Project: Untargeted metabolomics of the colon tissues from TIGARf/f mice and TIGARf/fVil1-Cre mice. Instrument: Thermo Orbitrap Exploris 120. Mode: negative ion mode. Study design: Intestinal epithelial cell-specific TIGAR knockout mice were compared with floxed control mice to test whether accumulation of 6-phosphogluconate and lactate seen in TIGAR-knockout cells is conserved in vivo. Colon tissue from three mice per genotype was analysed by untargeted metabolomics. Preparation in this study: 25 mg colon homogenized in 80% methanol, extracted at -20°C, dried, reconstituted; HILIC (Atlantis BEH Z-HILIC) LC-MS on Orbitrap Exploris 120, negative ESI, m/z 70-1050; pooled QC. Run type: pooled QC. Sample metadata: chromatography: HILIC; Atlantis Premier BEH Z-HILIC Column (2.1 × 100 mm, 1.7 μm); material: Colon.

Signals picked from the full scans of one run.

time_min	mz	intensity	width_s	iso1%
3.10	99.0088	7.8e5	2	-
3.10	171.0663	1.2e6	2	10
3.10	196.0591	1.0e6	2	9
3.10	514.6730	7.6e5	8	-
3.10	501.6650	5.7e5	9	-
3.10	83.0251	5.3e5	1	-
3.10	302.0730	4.5e5	5	11
3.11	103.0401	4.2e6	1	-
3.11	384.9710	1.0e6	46	-
3.11	191.0197	6.8e5	2	-
3.11	134.8947	6.7e5	4	-
3.11	88.0404	6.5e5	5	-
3.11	127.0765	4.6e5	3	-
3.11	251.1013	6.3e5	4	13
3.12	168.9894	1.5e6	3	-
3.12	74.0248	6.2e5	4	-
3.12	173.0091	9.4e5	3	-
3.12	103.0401	2.4e6	2	-
3.12	142.9986	1.0e6	2	-
3.13	135.8948	6.4e5	1	-
3.14	115.0594	1.3e6	5	-
3.14	168.9893	1.4e6	1	-
3.15	165.0339	3.3e6	5	-
3.15	328.0453	9.6e5	3	12
3.15	197.8078	6.5e5	1	-
3.15	226.9964	1.6e6	3	-
3.15	135.8948	1.5e6	4	-
3.15	130.0874	1.1e6	4	-
3.15	187.0419	9.3e5	1	-
3.15	191.0197	8.2e5	3	-
3.15	87.0087	7.5e5	2	-
3.15	83.0251	6.0e5	4	-
3.15	126.9050	4.6e5	2	-
3.16	160.0404	1.0e6	4	-
3.16	94.9251	8.9e5	2	-
3.16	119.9470	7.1e5	4	-
3.16	208.9858	4.7e5	2	-
3.17	168.9893	1.3e6	12	-
3.17	160.8420	7.9e5	1	-
3.17	195.8112	1.2e6	2	-
3.17	189.0404	1.1e6	1	-
3.17	153.8686	9.8e5	2	-
3.17	201.0255	9.4e5	4	-
3.17	155.8656	5.5e5	4	-
3.17	217.0031	5.3e5	4	-
3.17	126.0197	1.7e6	1	-
3.17	165.8373	1.3e6	1	-
3.17	110.9757	6.0e5	1	-
3.18	288.1201	3.3e6	4	14
3.18	88.0404	1.0e6	1	-
3.18	101.0244	1.7e6	2	-
3.18	209.0665	6.2e5	1	-
3.19	112.9880	7.5e5	7	-
3.19	370.1397	3.9e6	3	15
3.19	381.0841	1.8e6	4	-
3.19	175.0248	1.5e6	2	-
3.19	164.8361	8.6e5	9	-
3.19	380.0878	5.6e5	3	-
3.19	308.1035	5.0e5	2	-
3.20	226.9964	5.0e6	7	-
3.20	116.0717	4.3e6	5	-
3.20	110.9758	3.4e6	1	-
3.20	278.0929	2.2e6	4	-
3.20	228.9934	1.8e6	7	-
3.20	113.0245	1.6e6	4	-
3.20	429.1418	1.3e6	5	19
3.20	126.9050	6.6e5	3	-
3.20	217.0395	6.4e5	5	-
3.20	315.1562	5.1e5	6	-
3.20	395.1182	4.8e5	4	-
3.20	242.9270	4.8e5	5	-
3.20	540.1738	4.2e5	4	-
3.20	428.1454	4.2e5	3	-
3.20	109.0295	4.2e5	2	-
3.20	136.8917	4.8e6	15	-
3.20	191.0197	3.9e6	3	-
3.20	173.0091	3.6e6	8	9
3.20	256.0594	2.0e6	3	9
3.20	309.0999	1.9e6	4	12
3.20	258.1095	1.2e6	4	-
3.20	304.1210	1.1e6	3	-
3.20	122.9758	1.0e6	4	-
3.20	161.0092	9.6e5	7	-
3.20	208.9859	7.8e5	7	-
3.20	226.0124	5.2e5	2	-
3.20	176.0564	4.2e5	3	-
3.21	296.0082	4.6e5	3	-
3.21	274.1119	4.1e5	7	-
3.21	100.0404	5.6e5	4	-
3.22	99.0088	3.1e6	2	-
3.22	170.0459	3.1e6	3	7
3.22	301.0565	2.8e6	5	-
3.22	149.0455	2.4e6	2	-
3.22	332.0988	2.2e6	3	15
3.22	85.0295	1.8e6	10	-
3.22	245.1143	1.6e6	4	-
3.22	199.0724	1.6e6	1	-
3.22	475.1098	1.4e6	7	-
3.22	402.1168	1.2e6	7	22
3.22	223.0279	1.2e6	7	-
